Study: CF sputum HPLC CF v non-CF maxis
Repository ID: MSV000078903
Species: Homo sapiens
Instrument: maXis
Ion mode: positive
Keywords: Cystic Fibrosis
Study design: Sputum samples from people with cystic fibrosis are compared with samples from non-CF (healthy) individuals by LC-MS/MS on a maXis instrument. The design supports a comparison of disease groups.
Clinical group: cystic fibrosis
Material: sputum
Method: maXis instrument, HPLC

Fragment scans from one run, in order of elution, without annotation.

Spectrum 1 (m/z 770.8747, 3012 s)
s >30%: 226.951 / 362.927 / 430.914
m 10-30%: 158.964 / 294.940
w <10%: 227.953 / 285.039 / 363.928 / 467.101 / 498.902 / 541.121 / 707.171

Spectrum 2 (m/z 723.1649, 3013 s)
s >30%: 164.008 / 184.073 / 226.951 / 664.462 / 685.426
m 10-30%: 120.967 / 158.965 / 243.938 / 311.937 / 362.925 / 430.915 / 540.481 / 541.488 / 543.502

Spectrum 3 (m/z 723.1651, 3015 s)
s >30%: 158.964 / 164.008 / 184.075 / 226.951 / 362.925 / 685.439
m 10-30%: 120.967 / 145.995 / 243.941 / 401.934 / 447.894 / 541.469 / 681.490 / 686.429

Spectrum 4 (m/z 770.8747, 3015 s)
s >30%: 226.952 / 362.926 / 430.914
w <10%: 158.965 / 227.955 / 285.038 / 294.938 / 363.929 / 431.918 / 498.904 / 566.886 / 707.171

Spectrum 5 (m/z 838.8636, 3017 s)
s >30%: 226.952 / 362.926 / 430.914
m 10-30%: 158.964 / 294.940 / 431.917 / 498.903 / 566.891
w <10%: 363.930 / 707.159 / 772.510

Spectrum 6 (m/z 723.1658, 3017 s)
s >30%: 164.007 / 184.073 / 226.952 / 242.925
m 10-30%: 120.967 / 158.963 / 227.954 / 228.952 / 243.941 / 258.895 / 362.928 / 379.919 / 541.469 / 685.434

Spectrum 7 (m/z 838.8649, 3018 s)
s >30%: 226.952 / 362.926 / 430.915
m 10-30%: 158.965 / 294.940 / 498.903 / 566.890
w <10%: 227.952 / 363.930 / 364.933 / 431.913 / 499.907 / 707.164 / 708.176

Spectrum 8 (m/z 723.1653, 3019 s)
s >30%: 164.009 / 184.074 / 226.952 / 244.928 / 362.931 / 685.427
m 10-30%: 158.962 / 242.925 / 379.917 / 430.915 / 465.209 / 540.481 / 599.518 / 666.488

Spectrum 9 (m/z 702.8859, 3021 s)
s >30%: 226.952
m 10-30%: 362.927 / 430.915
w <10%: 158.965 / 184.072 / 227.954 / 294.939

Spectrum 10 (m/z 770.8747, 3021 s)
s >30%: 226.952 / 362.927 / 430.915
m 10-30%: 285.038 / 294.938 / 467.102 / 707.169
w <10%: 158.965 / 164.010 / 227.955 / 359.056 / 363.930 / 541.119 / 729.147

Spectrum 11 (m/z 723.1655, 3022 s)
s >30%: 164.007 / 184.074 / 226.951 / 362.926 / 685.435
m 10-30%: 120.966 / 186.081 / 242.926 / 244.928 / 294.939 / 540.482 / 559.496 / 665.482 / 666.477

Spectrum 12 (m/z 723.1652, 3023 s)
s >30%: 184.074 / 226.950 / 242.923
m 10-30%: 106.950 / 158.966 / 164.008 / 227.955 / 244.919 / 362.924 / 378.899 / 664.461 / 679.465 / 685.439 / 686.450

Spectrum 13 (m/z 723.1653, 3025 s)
s >30%: 164.006 / 184.073 / 226.951 / 242.926 / 430.907
m 10-30%: 145.998 / 158.965 / 185.074 / 243.938 / 379.909 / 540.475 / 561.516 / 664.473 / 685.429

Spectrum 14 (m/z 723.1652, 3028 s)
s >30%: 184.073 / 226.951
m 10-30%: 120.966 / 145.998 / 158.964 / 164.010 / 185.074 / 242.928 / 244.927 / 540.467 / 561.513 / 664.468 / 665.467 / 685.440

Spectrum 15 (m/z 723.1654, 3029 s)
s >30%: 164.007 / 184.074 / 226.951 / 242.926
m 10-30%: 106.950 / 120.967 / 158.961 / 185.074 / 337.282 / 664.464 / 681.490 / 682.495 / 685.434 / 721.595

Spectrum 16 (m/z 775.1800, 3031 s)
s >30%: 226.950 / 285.039 / 286.039 / 467.104 / 541.123 / 542.122 / 707.167 / 709.167
m 10-30%: 184.074 / 468.107 / 469.096 / 708.169 / 729.156 / 730.151

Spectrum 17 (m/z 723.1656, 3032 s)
s >30%: 164.008 / 184.074 / 681.473
m 10-30%: 176.868 / 185.077 / 226.952 / 243.940 / 337.279 / 362.937 / 540.475 / 542.476 / 582.494 / 664.471 / 685.438

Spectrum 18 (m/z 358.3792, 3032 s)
s >30%: 106.087 / 314.347 / 340.358 / 341.361
m 10-30%: 88.076 / 102.089 / 105.853 / 297.330 / 298.340 / 355.243
w <10%: 296.331 / 315.190

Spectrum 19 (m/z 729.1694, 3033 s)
s >30%: 285.038 / 337.276 / 339.288 / 467.102 / 468.102 / 541.125
m 10-30%: 211.019 / 226.952 / 286.040 / 287.038 / 392.296 / 542.124 / 543.119 / 726.149

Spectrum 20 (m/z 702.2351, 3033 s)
s >30%: 223.064 / 355.071 / 356.072 / 371.102
m 10-30%: 226.952 / 281.052 / 297.083 / 299.063 / 341.019 / 357.069 / 359.029 / 429.089 / 430.089
w <10%: 372.102

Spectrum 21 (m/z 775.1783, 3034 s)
s >30%: 285.040 / 467.101 / 541.120 / 707.171
m 10-30%: 184.073 / 211.020 / 226.952 / 286.040 / 468.102 / 469.097 / 542.123 / 708.169 / 709.166 / 729.152

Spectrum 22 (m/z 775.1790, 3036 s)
s >30%: 184.074 / 285.038 / 467.103 / 541.119 / 707.170
m 10-30%: 164.008 / 226.952 / 286.039 / 468.103 / 469.100 / 543.120 / 708.172 / 729.150 / 730.148

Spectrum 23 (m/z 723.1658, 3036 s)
s >30%: 184.073
m 10-30%: 164.008 / 226.954 / 540.481
w <10%: 120.966 / 185.078 / 279.271 / 362.923 / 541.482 / 542.495 / 664.470 / 666.484 / 682.481 / 685.428

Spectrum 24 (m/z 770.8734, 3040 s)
s >30%: 184.073 / 226.952 / 285.039 / 362.926 / 430.916
m 10-30%: 146.981 / 158.964 / 294.937 / 363.934 / 467.097 / 541.117 / 566.891 / 707.221
w <10%: 768.583

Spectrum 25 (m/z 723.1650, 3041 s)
s >30%: 184.074
m 10-30%: 164.009 / 185.077 / 226.952
w <10%: 146.984 / 186.083 / 242.920 / 337.276 / 362.919 / 540.474 / 658.258 / 664.472 / 666.478 / 720.575

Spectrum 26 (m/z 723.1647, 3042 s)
s >30%: 184.074
m 10-30%: 164.010 / 226.948
w <10%: 125.001 / 182.021 / 337.279 / 362.926 / 540.471 / 541.473 / 542.484 / 664.466 / 666.488 / 720.587

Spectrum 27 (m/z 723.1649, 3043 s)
s >30%: 184.074
w <10%: 164.011 / 185.076 / 215.150 / 226.956 / 242.924 / 244.921 / 337.271 / 362.929 / 540.485 / 542.496 / 664.470 / 667.505 / 681.478

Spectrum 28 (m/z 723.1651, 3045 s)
s >30%: 184.074
m 10-30%: 164.008 / 226.952 / 337.275
w <10%: 120.969 / 125.000 / 185.076 / 243.932 / 362.930 / 540.480 / 664.464 / 665.468 / 666.485 / 681.485

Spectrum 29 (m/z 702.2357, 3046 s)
s >30%: 223.064 / 355.071 / 356.071 / 371.102
m 10-30%: 281.051 / 297.083 / 299.063 / 341.018 / 357.068 / 359.029 / 372.102 / 429.089 / 430.090
w <10%: 431.087

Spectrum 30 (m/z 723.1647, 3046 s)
s >30%: 184.073
m 10-30%: 185.075 / 542.489
w <10%: 125.001 / 135.117 / 164.009 / 226.950 / 242.926 / 317.896 / 337.271 / 664.468 / 665.462 / 666.509 / 685.434

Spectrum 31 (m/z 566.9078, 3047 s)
s >30%: 158.965 / 226.952
m 10-30%: 481.237 / 483.243
w <10%: 227.950 / 240.102 / 341.013

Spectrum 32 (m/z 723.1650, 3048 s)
s >30%: 184.074
w <10%: 104.107 / 185.076 / 226.950

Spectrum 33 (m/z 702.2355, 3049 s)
s >30%: 223.065 / 355.072 / 371.103
m 10-30%: 184.074 / 281.053 / 297.084 / 299.064 / 341.019 / 356.072 / 357.069 / 359.029 / 372.103 / 429.090 / 430.090

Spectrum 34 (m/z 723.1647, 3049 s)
s >30%: 184.074
m 10-30%: 185.077
w <10%: 125.000 / 164.008 / 186.079 / 226.954 / 307.296 / 317.902 / 337.274 / 541.486 / 542.496 / 664.466 / 665.477 / 683.480

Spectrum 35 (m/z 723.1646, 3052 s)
s >30%: 184.074
m 10-30%: 164.007
w <10%: 185.081 / 226.950 / 337.268 / 540.480 / 542.497 / 585.532 / 664.472 / 666.508 / 685.424

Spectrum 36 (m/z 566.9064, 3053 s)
s >30%: 158.963 / 226.952
m 10-30%: 481.226
w <10%: 106.950 / 122.926 / 211.977 / 227.956 / 228.947 / 385.290 / 463.216 / 464.223 / 483.250 / 525.327 / 565.283

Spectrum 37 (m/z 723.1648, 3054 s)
s >30%: 184.073
m 10-30%: 185.075
w <10%: 164.006 / 186.077 / 337.268 / 540.474 / 664.463 / 666.485

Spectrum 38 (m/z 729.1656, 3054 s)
s >30%: 184.073 / 285.041 / 337.275 / 338.276 / 339.291
m 10-30%: 307.296 / 317.910 / 340.295 / 392.288 / 467.104 / 541.121 / 543.113 / 726.159 / 727.140

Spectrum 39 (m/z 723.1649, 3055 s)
s >30%: 184.074
w <10%: 185.077 / 186.080 / 540.472 / 664.474

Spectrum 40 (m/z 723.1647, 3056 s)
s >30%: 184.074
m 10-30%: 185.078
w <10%: 125.000

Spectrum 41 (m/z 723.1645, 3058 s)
s >30%: 184.073
w <10%: 185.079 / 337.275

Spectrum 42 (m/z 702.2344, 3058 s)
s >30%: 184.074 / 223.064 / 355.070 / 356.070 / 371.102 / 429.090
m 10-30%: 281.050 / 297.083 / 299.062 / 341.017 / 357.069 / 359.028 / 360.028 / 372.102

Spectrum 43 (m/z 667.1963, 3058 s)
s >30%: 239.095 / 341.020 / 355.070 / 359.029 / 360.030
m 10-30%: 149.047 / 221.084 / 225.045 / 285.007 / 356.069 / 357.060 / 361.025 / 429.091 / 430.091

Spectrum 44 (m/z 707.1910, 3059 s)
s >30%: 184.075 / 223.064 / 225.060 / 299.062 / 355.071 / 356.070 / 357.070 / 358.069 / 361.029 / 371.102 / 372.100 / 373.100 / 429.086 / 431.088

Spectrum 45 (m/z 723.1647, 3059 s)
s >30%: 184.073
w <10%: 185.077 / 226.955 / 306.890 / 337.272

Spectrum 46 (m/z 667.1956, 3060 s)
s >30%: 285.010 / 355.071 / 359.028
m 10-30%: 221.084 / 225.044 / 239.097 / 299.058 / 341.018 / 342.018 / 343.016 / 356.066 / 360.029 / 361.026 / 429.089

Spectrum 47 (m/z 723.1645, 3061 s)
s >30%: 184.074
w <10%: 164.007 / 185.078 / 337.275

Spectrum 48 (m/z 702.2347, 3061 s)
s >30%: 184.074 / 223.064 / 355.070 / 371.101 / 429.089
m 10-30%: 224.065 / 281.052 / 297.083 / 299.061 / 356.071 / 357.067 / 359.030 / 372.103 / 430.090

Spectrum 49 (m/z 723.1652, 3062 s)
s >30%: 184.074
m 10-30%: 185.077
w <10%: 226.951 / 288.921 / 337.276

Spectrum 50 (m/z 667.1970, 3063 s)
s >30%: 225.043 / 239.097 / 341.017 / 355.070 / 359.030 / 429.090
m 10-30%: 138.054 / 147.065 / 149.044 / 221.084 / 285.012 / 342.017 / 357.063 / 360.032

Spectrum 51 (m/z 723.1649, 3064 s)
s >30%: 184.074
m 10-30%: 185.075
w <10%: 226.948 / 306.894 / 339.290 / 390.274 / 540.477 / 542.478 / 664.472 / 666.489 / 720.586

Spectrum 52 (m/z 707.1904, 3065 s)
s >30%: 184.073 / 223.063 / 225.059 / 281.051 / 355.070 / 356.071 / 357.070 / 358.070 / 372.102 / 373.098 / 431.088
m 10-30%: 185.078 / 359.030 / 361.025

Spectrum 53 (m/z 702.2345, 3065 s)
s >30%: 184.074 / 223.064 / 355.070 / 356.071 / 371.102
m 10-30%: 281.050 / 285.010 / 297.083 / 299.064 / 357.069 / 359.028 / 372.102 / 429.089 / 430.088

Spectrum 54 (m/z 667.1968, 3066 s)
s >30%: 149.045 / 225.043 / 239.095 / 341.020 / 342.011 / 355.069 / 359.030 / 360.031 / 429.088
m 10-30%: 168.066 / 221.088 / 285.010 / 299.061 / 361.026

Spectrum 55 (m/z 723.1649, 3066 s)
s >30%: 184.074
m 10-30%: 185.076
w <10%: 158.961 / 164.005 / 219.926 / 226.954 / 279.262 / 337.273 / 392.291 / 540.476 / 664.474 / 666.507 / 720.574

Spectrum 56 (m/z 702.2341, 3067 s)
s >30%: 184.073 / 223.064 / 355.071 / 356.071 / 371.101
m 10-30%: 281.051 / 297.082 / 299.062 / 357.065 / 359.029 / 360.028 / 372.103 / 373.098 / 429.089

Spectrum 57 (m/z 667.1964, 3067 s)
s >30%: 149.046 / 225.043 / 341.020 / 355.071 / 359.029 / 360.029
m 10-30%: 138.054 / 239.095 / 299.063 / 343.017 / 356.072 / 361.026 / 429.090 / 430.084

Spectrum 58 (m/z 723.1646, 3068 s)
s >30%: 184.074
w <10%: 145.998 / 185.077 / 186.080 / 251.128 / 288.923 / 306.891 / 337.276 / 339.287 / 720.580

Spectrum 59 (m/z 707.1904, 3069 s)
s >30%: 184.074 / 223.064 / 355.072 / 356.072 / 357.069
m 10-30%: 224.064 / 225.063 / 283.051 / 301.064 / 358.068 / 359.028 / 371.099 / 372.103 / 431.089

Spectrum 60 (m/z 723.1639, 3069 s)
s >30%: 184.074
w <10%: 185.077 / 306.888 / 337.276 / 664.490

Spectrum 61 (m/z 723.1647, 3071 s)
s >30%: 184.074
w <10%: 125.000 / 185.078 / 664.456 / 721.608

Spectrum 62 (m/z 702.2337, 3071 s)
s >30%: 184.074 / 223.064 / 299.063 / 355.069 / 356.069 / 371.103 / 429.088
m 10-30%: 281.051 / 297.082 / 339.292 / 341.016 / 357.068 / 359.030 / 373.093

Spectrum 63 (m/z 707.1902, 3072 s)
s >30%: 184.074 / 223.064 / 355.069 / 356.068 / 357.066 / 361.027
m 10-30%: 224.068 / 288.923 / 299.060 / 371.101 / 373.101 / 429.092 / 430.092 / 431.087

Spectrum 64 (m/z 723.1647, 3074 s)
s >30%: 184.073
m 10-30%: 185.075 / 337.271
w <10%: 138.057 / 164.008 / 186.079 / 390.274 / 410.811 / 507.751 / 540.506 / 591.261

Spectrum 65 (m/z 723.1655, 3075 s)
s >30%: 184.074
w <10%: 136.986 / 150.944 / 164.005 / 185.078 / 296.262 / 337.278 / 540.471 / 664.464 / 666.489 / 682.486

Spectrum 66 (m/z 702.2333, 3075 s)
s >30%: 184.074 / 223.063 / 299.061 / 355.070
m 10-30%: 281.050 / 297.082 / 339.289 / 356.070 / 357.070 / 359.029 / 371.100 / 429.089 / 430.093
w <10%: 360.027

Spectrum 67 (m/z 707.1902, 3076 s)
s >30%: 184.073 / 223.063 / 355.073 / 356.072 / 357.065 / 361.027 / 373.101 / 431.088 / 432.088
m 10-30%: 185.074 / 224.065 / 297.083 / 358.064 / 371.098

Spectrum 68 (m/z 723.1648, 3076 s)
s >30%: 184.074
m 10-30%: 185.078
w <10%: 104.107 / 124.998 / 138.056 / 168.065 / 183.984 / 186.085 / 226.948 / 243.940 / 281.063 / 288.920 / 289.931 / 666.495

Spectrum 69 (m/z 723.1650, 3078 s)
s >30%: 184.073
m 10-30%: 185.077
w <10%: 135.122 / 164.009 / 186.078 / 288.925 / 337.275 / 350.879 / 585.532 / 664.480 / 666.488 / 720.643

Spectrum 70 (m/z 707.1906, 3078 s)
s >30%: 184.074 / 223.065 / 288.918 / 299.064 / 355.066 / 356.073 / 357.067 / 373.094 / 430.093 / 431.090
m 10-30%: 185.076 / 281.051 / 301.058 / 361.035

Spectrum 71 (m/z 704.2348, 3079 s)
s >30%: 184.074 / 355.071 / 371.101
m 10-30%: 223.064 / 225.044 / 299.062 / 356.070 / 357.066 / 359.030 / 429.088 / 430.086
w <10%: 339.290 / 341.018 / 361.024

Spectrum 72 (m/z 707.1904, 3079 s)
s >30%: 184.074 / 355.068 / 356.070 / 357.071 / 358.064
m 10-30%: 185.077 / 223.061 / 224.058 / 285.006 / 360.028 / 371.098 / 373.097 / 430.089 / 431.089

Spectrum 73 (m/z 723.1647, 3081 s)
s >30%: 184.073
m 10-30%: 185.076 / 337.271
w <10%: 104.107 / 115.076 / 164.009 / 226.952 / 392.307 / 664.445

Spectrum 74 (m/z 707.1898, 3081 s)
s >30%: 184.073 / 355.071 / 356.069 / 431.083
m 10-30%: 223.062 / 224.060 / 225.072 / 299.065 / 357.068 / 358.066 / 361.027 / 371.098 / 373.101 / 429.086

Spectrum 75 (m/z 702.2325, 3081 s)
s >30%: 184.072 / 223.063 / 355.068 / 371.102 / 372.102 / 373.099 / 445.120
m 10-30%: 297.084 / 299.059 / 339.288 / 356.071 / 429.090 / 430.092 / 446.119

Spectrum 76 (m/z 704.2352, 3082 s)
s >30%: 184.073 / 223.064 / 355.070 / 356.071 / 429.090
m 10-30%: 281.049 / 297.082 / 299.062 / 300.062 / 339.289 / 357.066 / 359.030 / 371.101 / 372.105

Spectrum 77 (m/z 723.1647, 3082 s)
s >30%: 184.074
w <10%: 123.116 / 185.076 / 186.078 / 226.953 / 288.925 / 337.271 / 664.479 / 685.440

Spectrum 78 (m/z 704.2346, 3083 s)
s >30%: 184.073 / 355.071
m 10-30%: 223.063 / 297.082 / 299.064 / 356.072 / 357.068 / 359.030 / 371.103 / 372.101 / 429.089
w <10%: 185.078 / 224.066 / 341.018

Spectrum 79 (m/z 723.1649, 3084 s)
s >30%: 184.074
m 10-30%: 164.009 / 185.080
w <10%: 100.881 / 125.000 / 135.122 / 158.964 / 164.068 / 186.075 / 226.949 / 406.234 / 543.485 / 666.482 / 720.592

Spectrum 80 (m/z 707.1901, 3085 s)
s >30%: 184.073 / 355.067 / 356.071 / 357.065 / 361.030
m 10-30%: 223.063 / 224.066 / 299.064 / 300.062 / 358.069 / 359.058 / 373.104 / 430.093 / 431.086

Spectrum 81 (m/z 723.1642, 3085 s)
s >30%: 184.073
m 10-30%: 540.472
w <10%: 125.000 / 138.054 / 164.010 / 183.817 / 243.937 / 244.130 / 259.906 / 262.914 / 264.280 / 307.292 / 337.276 / 339.287

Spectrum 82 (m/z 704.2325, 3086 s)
s >30%: 184.073 / 355.071 / 356.071
m 10-30%: 223.063 / 299.062 / 339.289 / 357.070 / 359.030 / 360.023 / 371.099 / 429.090
w <10%: 297.084 / 300.062 / 340.290

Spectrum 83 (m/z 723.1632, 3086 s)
s >30%: 184.073
m 10-30%: 185.079
w <10%: 121.103 / 124.997 / 149.135 / 164.013 / 191.175 / 288.921 / 337.270 / 622.273 / 664.490 / 666.468 / 720.565 / 721.628

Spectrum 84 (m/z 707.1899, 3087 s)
s >30%: 184.073 / 355.067
m 10-30%: 223.067 / 281.051 / 298.084 / 356.069 / 357.068 / 358.067 / 359.026 / 360.030 / 361.027 / 372.100 / 373.099 / 430.100

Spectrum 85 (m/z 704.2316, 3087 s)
s >30%: 184.074 / 355.071
m 10-30%: 223.063 / 285.009 / 297.081 / 299.062 / 341.021 / 356.069 / 359.031 / 371.101 / 429.091 / 430.090
w <10%: 185.076 / 339.293

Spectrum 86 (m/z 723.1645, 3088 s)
s >30%: 184.073
w <10%: 185.077 / 337.272 / 517.808

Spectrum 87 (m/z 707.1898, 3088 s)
s >30%: 184.073 / 355.071 / 356.069 / 357.071 / 373.101 / 431.088
m 10-30%: 223.064 / 266.979 / 297.082 / 300.057 / 343.018 / 358.070 / 361.034 / 371.103

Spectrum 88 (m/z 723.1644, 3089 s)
s >30%: 184.073
m 10-30%: 164.008 / 337.284
w <10%: 106.068 / 107.968 / 125.000 / 185.074 / 226.949 / 279.276 / 339.285 / 341.296 / 541.494 / 621.068 / 682.476

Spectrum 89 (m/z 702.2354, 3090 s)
s >30%: 184.074 / 223.062 / 355.072 / 371.101 / 372.103
m 10-30%: 224.061 / 297.083 / 339.293 / 356.072 / 364.264 / 373.099 / 429.090 / 445.120 / 446.120

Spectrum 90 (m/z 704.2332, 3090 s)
s >30%: 184.074 / 223.064 / 355.071 / 356.072
m 10-30%: 186.078 / 224.064 / 297.083 / 299.068 / 300.068 / 339.288 / 357.068 / 360.025 / 371.103 / 429.091

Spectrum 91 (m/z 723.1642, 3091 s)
s >30%: 184.073
w <10%: 185.077 / 288.917 / 337.283 / 540.460
